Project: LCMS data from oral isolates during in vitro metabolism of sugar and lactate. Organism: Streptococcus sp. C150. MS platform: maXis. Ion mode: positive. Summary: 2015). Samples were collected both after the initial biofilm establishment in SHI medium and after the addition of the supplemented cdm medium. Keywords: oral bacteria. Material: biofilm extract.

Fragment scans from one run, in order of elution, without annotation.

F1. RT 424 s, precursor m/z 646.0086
644.009 999
584.677 68
427.965 67
503.289 62
152.063 61
136.078 59
325.253 58
605.886 53
597.893 52
373.207 51
460.130 51
480.104 51
386.139 47
518.230 46

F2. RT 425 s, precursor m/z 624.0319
622.029 999
540.005 120
477.990 52
393.970 48
558.018 41
415.974 39
475.991 37
413.974 34
455.988 31
624.038 30
331.951 24
353.961 20
309.947 20

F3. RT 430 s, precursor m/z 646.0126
644.011 999
581.233 167
613.255 99
463.207 86
253.099 85
582.241 84
295.105 75
462.206 73
298.122 70
464.203 62
522.225 61
450.456 58
335.089 56
344.137 56

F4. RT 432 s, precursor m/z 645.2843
581.238 999
582.242 702
494.229 636
295.106 577
297.120 523
298.125 518
613.259 500
559.850 494
495.224 446
296.105 393
534.218 393
451.200 375
473.949 375
327.104 363

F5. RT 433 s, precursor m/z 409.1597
409.161 999
217.054 157
350.901 112
357.139 108
258.045 99
343.960 98
366.074 98
215.924 96
160.073 95
324.224 95
349.203 93
228.941 90
267.111 90
148.026 87

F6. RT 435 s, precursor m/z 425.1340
425.138 999
313.196 205
380.175 137
161.901 118
287.965 104
314.218 101
359.905 96
249.156 90
365.188 90
379.930 90
210.183 89
280.146 89
373.953 89
295.197 87

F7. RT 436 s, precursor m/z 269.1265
254.247 999
269.129 267
241.137 166
226.105 115
173.099 96
254.105 81
111.982 80
266.945 78
127.970 72
212.232 71
142.022 68
181.086 68
223.008 65
225.102 64

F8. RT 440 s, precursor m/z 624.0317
622.029 999
540.005 117
558.014 80
477.987 64
475.992 51
393.968 47
455.989 45
413.976 38
287.941 27
415.973 27
331.950 23
351.959 23
624.032 22
311.951 21

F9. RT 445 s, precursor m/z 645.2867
581.240 999
613.264 502
416.190 421
582.245 390
432.200 317
614.266 294
433.195 260
283.105 254
417.198 225
611.258 219
321.214 214
629.243 211
509.851 202
423.014 193

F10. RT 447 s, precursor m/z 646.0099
644.012 999
581.239 175
613.278 90
416.194 79
319.159 71
476.235 59
554.364 56
553.242 56
583.239 56
185.137 54
638.438 52
463.204 51
492.895 51
206.041 49

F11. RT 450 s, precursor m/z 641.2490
581.245 999
459.704 754
471.120 754
428.195 693
533.119 683
129.098 662
438.978 612
445.877 612
214.114 601
305.955 591
326.155 581
341.190 581
614.825 581
510.152 571

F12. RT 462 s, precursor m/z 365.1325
365.137 999
319.106 174
246.993 167
133.102 151
232.936 151
283.953 151
124.014 149
245.098 147
188.942 144
346.997 144
362.133 142
228.065 138
267.963 131
160.993 129

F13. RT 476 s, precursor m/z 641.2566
641.259 999
323.098 781
313.117 597
355.130 490
238.107 441
305.868 378
432.481 359
598.550 330
483.962 325
508.194 325
120.076 310
426.949 310
448.954 296
304.144 291

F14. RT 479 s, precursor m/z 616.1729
616.173 999
557.163 469
558.165 311
498.148 203
614.178 103
560.167 84
300.980 77
559.168 70
605.228 70
555.165 67
411.933 62
423.174 61
508.383 61
495.470 60

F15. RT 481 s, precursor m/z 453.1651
453.166 999
292.988 91
344.950 79
323.229 77
285.041 75
357.677 75
214.922 73
154.960 72
335.057 72
338.926 70
407.177 68
324.228 64
343.222 63
416.827 60

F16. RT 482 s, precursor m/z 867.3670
453.166 999
454.172 302
455.160 140
437.197 112
450.891 68
800.782 67
202.990 65
313.129 64
690.787 62
762.779 62
642.896 60
250.184 58
734.685 58
621.381 57

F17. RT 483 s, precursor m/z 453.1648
453.164 999
420.096 160
173.089 137
280.926 137
290.921 137
358.137 137
241.998 135
341.238 133
360.052 133
341.933 126
373.907 122
412.988 122
192.131 116
289.016 111

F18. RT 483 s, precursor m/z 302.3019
302.305 999
284.293 109
135.084 43
191.993 38
123.114 37
189.065 37
210.984 37
222.192 37
238.937 34
197.076 31
126.041 30
227.077 30
247.049 30
148.045 29

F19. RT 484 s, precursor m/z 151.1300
135.104 999
134.096 384
151.132 302
136.107 154
120.079 151
132.003 56
117.070 54
91.053 38
93.081 37
104.005 36
107.086 36
149.113 35
140.004 33
127.981 32

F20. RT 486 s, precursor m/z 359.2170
359.219 999
256.924 164
287.091 150
357.202 139
326.978 130
233.091 125
350.118 121
253.060 118
224.914 116
272.813 109
287.941 109
293.084 102
320.910 100
333.245 100

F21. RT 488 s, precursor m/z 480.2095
480.211 999
299.136 265
287.142 237
284.115 230
378.176 164
465.185 152
260.940 142
405.167 139
310.942 136
234.896 135
327.972 131
346.823 131
226.116 127
243.117 127

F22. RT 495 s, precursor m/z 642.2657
309.117 999
611.239 813
136.078 646
182.041 627
305.217 627
639.370 627
239.177 617
398.294 617
531.938 617
604.148 617
325.196 607
409.839 588
172.077 578
327.223 578

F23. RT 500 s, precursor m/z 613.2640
557.160 999
558.165 148
498.147 140
613.273 80
555.160 77
526.847 65
611.244 59
424.977 58
556.159 57
237.104 56
574.476 56
330.964 53
580.004 53
385.349 52

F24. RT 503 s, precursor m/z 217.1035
160.991 999
105.033 990
179.002 954
197.011 496
215.022 467
217.107 316
147.980 267
161.993 209
174.989 176
195.047 157
199.014 134
117.000 130
184.003 122
211.059 113

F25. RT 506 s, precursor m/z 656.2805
616.176 999
617.179 450
557.165 267
337.107 244
614.177 187
338.108 171
339.111 147
341.213 135
343.219 98
543.157 98
555.170 93
634.199 92
558.172 82
341.124 80

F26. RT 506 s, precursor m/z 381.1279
381.129 999
379.287 177
337.966 160
379.186 160
334.924 148
353.961 142
121.106 138
279.920 134
275.932 124
341.209 124
184.942 120
212.002 120
297.070 120
296.199 116

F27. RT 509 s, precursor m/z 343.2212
343.223 999
341.215 222
301.014 155
205.088 143
163.078 134
300.021 134
301.042 121
265.078 116
312.848 116
207.951 107
247.942 105
334.991 105
298.929 103
324.142 101

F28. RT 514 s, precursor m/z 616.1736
616.175 999
557.163 658
558.167 227
543.143 101
614.184 85
559.167 84
581.238 60
597.239 57
555.160 53
613.266 49
614.268 49
498.149 47
499.157 47
421.942 39

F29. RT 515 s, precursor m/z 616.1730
616.174 999
557.164 761
558.163 260
498.145 173
614.184 128
559.162 112
613.262 86
555.153 79
499.156 71
614.265 68
231.063 66
602.157 57
288.942 54
430.203 54

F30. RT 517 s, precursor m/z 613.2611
557.167 999
613.267 687
430.172 434
558.168 428
555.171 343
498.146 259
323.930 250
499.145 234
341.201 231
599.169 228
415.179 225
402.168 222
545.761 219
346.938 215

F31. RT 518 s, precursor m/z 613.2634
557.166 999
558.165 341
498.150 276
555.161 234
549.151 219
294.841 199
311.114 187
536.234 184
532.049 181
266.915 169
516.863 169
530.452 169
613.259 169
437.178 166

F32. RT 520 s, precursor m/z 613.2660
557.162 999
558.167 357
555.164 219
498.143 213
542.446 145
556.483 130
358.212 128
477.217 128
359.962 122
581.236 122
363.937 114
400.908 114
471.694 109
312.837 107

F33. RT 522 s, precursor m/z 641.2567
440.130 999
519.454 942
386.195 726
477.183 726
412.992 715
353.149 693
358.144 647
297.101 636
392.911 601
236.167 590
344.174 590
294.213 579
430.179 579
196.057 568

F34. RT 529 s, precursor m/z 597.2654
597.267 999
523.225 284
538.248 229
505.215 196
522.254 190
550.227 168
287.159 165
457.909 165
297.120 163
509.229 157
332.076 150
524.217 148
372.204 143
403.187 141

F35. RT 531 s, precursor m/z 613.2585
557.160 999
613.260 573
558.161 278
301.168 245
556.615 245
139.036 241
405.139 238
285.129 215
417.673 215
542.859 215
327.140 211
283.149 198
276.998 188
545.143 188

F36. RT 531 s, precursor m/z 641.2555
366.779 999
430.168 999
355.138 932
388.160 932
641.251 904
341.198 878
431.172 878
305.920 864
571.932 851
228.117 810
372.461 783
592.049 783
343.219 770
371.134 742

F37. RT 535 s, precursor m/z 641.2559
455.914 999
341.209 985
209.112 916
377.815 903
237.096 876
602.042 862
117.962 848
469.894 821
305.099 766
584.061 766
174.061 752
362.799 739
149.098 698
470.196 698

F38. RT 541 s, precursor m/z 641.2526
366.120 999
359.022 943
444.210 888
298.884 874
356.166 874
321.150 860
448.836 860
371.966 846
625.217 846
135.005 833
557.183 791
256.131 777
641.253 777
469.980 763

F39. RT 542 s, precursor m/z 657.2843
616.175 999
617.181 444
557.163 369
625.270 197
176.121 187
558.169 187
633.785 174
520.484 171
287.142 169
327.040 164
630.958 164
340.962 158
226.895 156
353.302 153

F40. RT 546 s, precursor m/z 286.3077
286.310 999
210.129 154
229.987 149
184.947 140
279.191 140
135.077 135
282.908 133
268.296 129
223.916 126
149.139 119
186.888 119
187.094 117
213.160 115
242.193 115

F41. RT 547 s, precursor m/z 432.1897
432.193 999
414.180 222
344.176 218
315.134 137
372.168 130
404.191 129
405.199 129
386.194 123
387.148 123
358.192 122
386.890 111
251.121 98
327.146 98
371.158 97

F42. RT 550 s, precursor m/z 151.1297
135.104 999
134.096 440
151.130 127
136.106 103
120.080 101
106.065 36
107.070 28
115.053 26
122.095 22

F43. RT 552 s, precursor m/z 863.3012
622.029 999
242.283 330
243.289 105
623.031 68
168.000 42
815.368 42
141.066 36
713.638 33
269.997 31
376.976 31
773.829 31
262.918 29
554.917 29
624.030 29

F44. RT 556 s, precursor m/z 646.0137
644.008 999
365.128 162
354.178 96
406.009 90
434.375 74
612.803 74
419.978 73
416.194 70
205.108 69
322.921 68
441.895 68
293.957 66
303.197 66
477.518 66

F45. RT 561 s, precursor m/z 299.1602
299.161 999
258.280 357
257.248 160
252.118 143
260.783 118
198.944 113
204.931 113
208.971 111
241.946 109
135.082 108
211.093 108
179.145 106
206.927 104
245.157 103

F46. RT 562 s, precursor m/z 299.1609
299.162 999
258.275 517
257.249 267
186.918 136
239.035 136
257.323 129
185.164 123
203.143 123
274.971 121
173.041 116
281.180 116
183.864 112
258.250 112
181.102 110

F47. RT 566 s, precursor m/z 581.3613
581.366 999
319.849 166
288.158 146
217.089 130
492.971 124
430.001 116
412.919 112
499.083 112
412.794 110
271.149 108
479.463 108
504.571 106
493.912 104
464.838 102

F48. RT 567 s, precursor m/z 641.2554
461.523 999
274.120 909
342.220 871
107.969 858
489.926 832
515.086 782
392.276 769
289.230 717
379.124 717
183.087 692
325.214 692
360.071 692
609.227 679
285.962 666

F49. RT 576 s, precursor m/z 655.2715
655.274 999
616.174 581
490.197 229
623.250 219
476.182 181
371.164 166
365.133 154
444.197 146
441.170 134
224.092 127
356.128 125
558.161 122
617.171 118
367.151 115

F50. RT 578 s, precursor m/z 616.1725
616.176 999
558.163 617
557.160 527
498.177 228
426.184 219
333.143 170
193.035 163
271.002 158
432.009 158
563.237 147
566.245 142
540.969 138
518.208 136
433.877 127

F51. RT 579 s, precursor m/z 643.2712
365.139 999
299.146 586
480.209 419
326.119 401
530.833 395
514.554 389
146.093 382
401.909 382
444.126 370
107.961 358
164.079 345
355.141 333
553.844 333
535.871 327

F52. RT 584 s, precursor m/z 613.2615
557.166 999
613.266 287
311.199 269
363.975 206
363.118 183
498.136 178
423.198 170
353.310 165
558.155 163
536.945 160
322.925 157
518.688 150
417.917 147
598.237 147

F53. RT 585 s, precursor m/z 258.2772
258.278 999
256.297 161
256.267 141
153.024 139
120.092 105
227.984 105
97.002 100
98.961 98
131.082 98
185.926 92
245.064 90
240.268 83
254.081 83
172.074 81

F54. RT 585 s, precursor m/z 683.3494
341.212 999
365.135 774
655.277 533
342.208 301
366.149 174
173.125 158
287.162 158
657.833 151
411.824 139
565.889 137
522.216 134
563.246 134
327.224 132
546.757 132

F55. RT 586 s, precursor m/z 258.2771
258.279 999
256.299 776
236.920 119
247.103 99
139.115 86
191.977 78
240.265 77
147.119 74
163.147 72
217.855 64
236.945 64
214.919 62
164.908 61
229.951 59

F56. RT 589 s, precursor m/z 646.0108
644.009 999
327.225 235
595.255 212
627.273 177
614.278 126
598.273 119
615.267 114
460.222 112
345.227 97
287.142 92
536.246 89
406.033 87
539.193 85
565.435 85

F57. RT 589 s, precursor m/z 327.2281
327.229 999
325.213 207
268.301 85
285.276 84
130.065 82
237.046 77
115.046 71
131.071 68
156.075 68
216.951 68
302.068 68
304.300 65
193.153 63
251.003 62

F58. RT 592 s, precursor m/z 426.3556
426.357 999
367.283 97
249.923 95
371.920 85
381.181 85
337.901 84
406.912 84
336.041 80
135.003 78
368.905 77
319.205 75
424.264 74
124.085 70
339.197 70

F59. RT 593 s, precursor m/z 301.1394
301.139 999
258.281 282
209.106 161
180.110 152
229.158 150
99.042 139
269.170 132
271.009 130
229.194 122
235.159 122
139.073 119
163.117 119
272.942 119
135.079 117

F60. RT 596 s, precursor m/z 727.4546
727.460 999
682.881 166
678.752 154
461.900 151
512.835 149
520.916 137
635.857 137
588.896 135
644.012 135
358.141 125
589.562 123
666.823 118
695.147 118
665.872 114

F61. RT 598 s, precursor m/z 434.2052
434.206 999
404.161 732
344.139 430
405.166 247
416.207 238
386.149 200
345.142 181
359.161 178
260.128 140
316.107 133
358.890 131
387.149 131
287.152 122
212.104 120

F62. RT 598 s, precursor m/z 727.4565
727.457 999
415.836 158
322.814 134
161.962 121
507.199 115
360.907 111
554.274 111
608.805 111
698.093 109
317.111 105
293.207 97
496.996 97
331.112 95
641.333 93

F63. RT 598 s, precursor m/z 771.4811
771.482 999
513.926 101
726.128 91
184.063 88
646.915 88
466.883 85
621.838 81
331.087 78
148.014 75
175.952 75
686.346 72
372.857 70
617.799 70
665.980 70

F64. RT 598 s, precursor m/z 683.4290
683.431 999
644.002 122
367.130 112
631.443 107
547.972 106
657.166 99
136.918 94
392.315 94
605.749 94
340.878 93
332.929 90
501.264 90
624.893 90
135.005 88

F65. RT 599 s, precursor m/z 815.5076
815.508 999
184.074 583
534.890 178
313.224 170
738.731 164
533.133 148
737.650 148
681.238 140
763.411 140
137.001 129
485.943 129
813.698 129
598.219 126
604.819 126

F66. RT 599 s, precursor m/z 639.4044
639.406 999
325.221 142
359.218 132
520.775 128
200.108 122
470.148 120
619.958 120
302.141 118
301.138 114
244.874 112
572.903 110
512.177 108
544.846 106
148.123 104

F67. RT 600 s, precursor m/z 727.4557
727.458 999
420.888 51
725.072 51
134.927 47
605.543 47
430.146 44
446.882 44
649.265 44
327.233 42
668.421 42
692.755 42
287.145 41
411.804 39
387.149 38

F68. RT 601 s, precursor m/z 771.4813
771.486 999
587.394 139
307.932 136
424.333 136
690.918 134
347.914 130
709.858 123
226.958 121
435.217 121
323.200 110
303.960 107
341.213 105
695.676 105
707.326 105

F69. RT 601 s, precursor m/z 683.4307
683.431 999
644.021 88
245.051 73
595.827 64
365.127 63
577.323 61
550.318 60
381.324 56
597.326 56
341.208 55
437.420 54
631.823 53
392.201 52
656.168 51

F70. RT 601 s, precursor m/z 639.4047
639.407 999
617.962 85
284.880 78
512.961 69
554.289 68
568.643 67
199.098 66
334.234 66
327.220 63
491.946 63
553.305 62
561.042 60
533.018 59
186.086 57

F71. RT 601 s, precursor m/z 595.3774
595.380 999
251.120 157
327.228 123
567.221 100
306.028 98
325.210 97
347.168 97
562.103 95
328.226 92
455.824 89
582.245 88
510.274 86
553.230 86
535.009 85

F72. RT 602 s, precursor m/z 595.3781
595.378 999
327.226 219
328.248 93
577.691 93
574.333 92
230.108 85
553.151 82
509.272 80
232.089 77
548.979 77
286.970 76
326.040 74
314.158 69
331.170 68

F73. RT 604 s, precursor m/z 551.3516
551.354 999
199.094 106
327.229 98
488.540 76
301.132 71
188.062 69
465.231 69
304.126 68
384.011 67
519.745 66
456.840 64
331.177 61
337.169 61
484.413 61

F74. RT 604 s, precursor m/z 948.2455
327.228 999
328.233 351
326.217 131
644.019 124
325.213 105
329.231 85
644.992 73
579.855 68
323.200 66
324.206 62
107.966 60
455.867 58
126.003 56
241.126 53

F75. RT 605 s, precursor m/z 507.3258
507.326 999
441.074 185
392.189 152
420.916 142
409.457 140
142.065 138
498.469 138
421.243 136
366.863 132
303.724 130
392.863 130
430.847 122
244.117 119
355.426 119

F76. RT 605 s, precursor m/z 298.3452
298.344 999
254.255 157
255.981 150
190.950 147
258.113 145
222.934 138
193.098 133
159.077 130
258.249 125
112.075 123
195.100 121
185.093 118
157.902 116
179.003 116

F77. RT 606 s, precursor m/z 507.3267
507.327 999
421.214 228
155.065 113
309.905 97
272.045 93
498.776 92
183.119 82
381.183 82
171.055 81
389.439 81
462.966 81
223.871 77
415.759 76
140.082 75

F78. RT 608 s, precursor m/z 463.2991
463.304 999
127.035 137
300.886 121
364.025 105
325.983 103
359.886 103
336.121 101
416.896 90
419.314 86
155.069 80
423.981 80
392.193 76
415.183 75
174.059 70

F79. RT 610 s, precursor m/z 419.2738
419.276 999
333.161 137
397.984 123
347.902 111
359.973 101
173.057 84
408.809 84
164.926 81
350.901 81
354.028 80
350.293 78
375.255 76
376.884 73
127.040 70

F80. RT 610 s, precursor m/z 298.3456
298.347 999
117.093 109
185.093 101
183.133 99
258.242 99
296.337 94
270.907 93
214.916 91
256.941 91
272.836 90
208.942 88
255.876 88
268.958 88
140.950 82

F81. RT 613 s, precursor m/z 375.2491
375.250 999
270.141 133
249.087 122
293.926 118
269.294 116
298.994 114
333.946 112
329.022 111
306.947 103
206.858 101
268.296 101
353.863 101
353.063 100
295.248 98

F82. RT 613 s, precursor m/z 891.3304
622.028 999
270.314 508
271.317 163
623.032 131
272.324 70
624.027 52
540.013 49
455.982 39
419.892 36
563.888 35
644.027 35
527.253 34
676.928 33
354.950 32

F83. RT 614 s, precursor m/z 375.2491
375.251 999
259.877 113
172.113 111
245.045 106
269.928 106
301.940 105
198.963 92
373.357 92
202.899 88
290.012 88
311.957 88
163.147 87
270.255 87
332.221 87

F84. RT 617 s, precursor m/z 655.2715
655.273 999
616.167 405
616.182 253
418.211 223
617.182 175
609.031 163
568.833 161
595.235 161
505.221 156
594.225 154
454.852 151
403.199 149
368.138 147
354.118 144

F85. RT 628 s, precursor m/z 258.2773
258.278 999
238.943 172
142.977 144
197.991 142
199.132 140
135.112 138
213.003 131
129.989 129
149.045 129
216.913 121
193.004 115
103.077 108
146.105 102
176.935 89

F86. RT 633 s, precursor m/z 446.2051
446.207 999
357.151 376
372.169 262
403.179 253
414.180 237
329.152 211
343.165 200
428.203 195
297.115 190
344.166 179
358.151 177
237.935 172
286.238 172
281.127 156

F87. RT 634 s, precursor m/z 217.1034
217.103 999
148.004 148
199.984 140
176.996 134
124.984 118
133.969 102
175.981 99
129.071 91
174.992 69
214.916 69
210.062 61
127.986 49

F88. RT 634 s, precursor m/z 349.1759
349.178 999
208.945 163
264.897 160
307.834 149
296.991 142
207.005 138
220.936 127
315.278 122
340.103 118
264.272 111
178.988 108
260.931 99
344.662 99
309.180 88

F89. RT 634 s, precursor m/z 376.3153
376.316 999
284.947 166
337.078 137
347.190 135
356.658 131
352.857 121
314.222 117
311.954 115
229.912 113
285.276 111
300.945 106
320.145 104
250.959 102
335.002 102

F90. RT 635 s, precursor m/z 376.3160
376.317 999
313.947 112
334.758 100
309.204 91
128.044 86
262.915 83
192.952 81
337.996 81
188.925 80
289.934 78
294.899 76
179.963 75
193.970 70
251.922 70

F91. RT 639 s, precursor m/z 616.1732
616.173 999
557.162 569
558.177 265
614.396 238
233.103 161
225.100 150
325.257 150
442.220 143
487.036 143
128.893 137
294.882 126
558.283 126
233.955 123
341.937 123
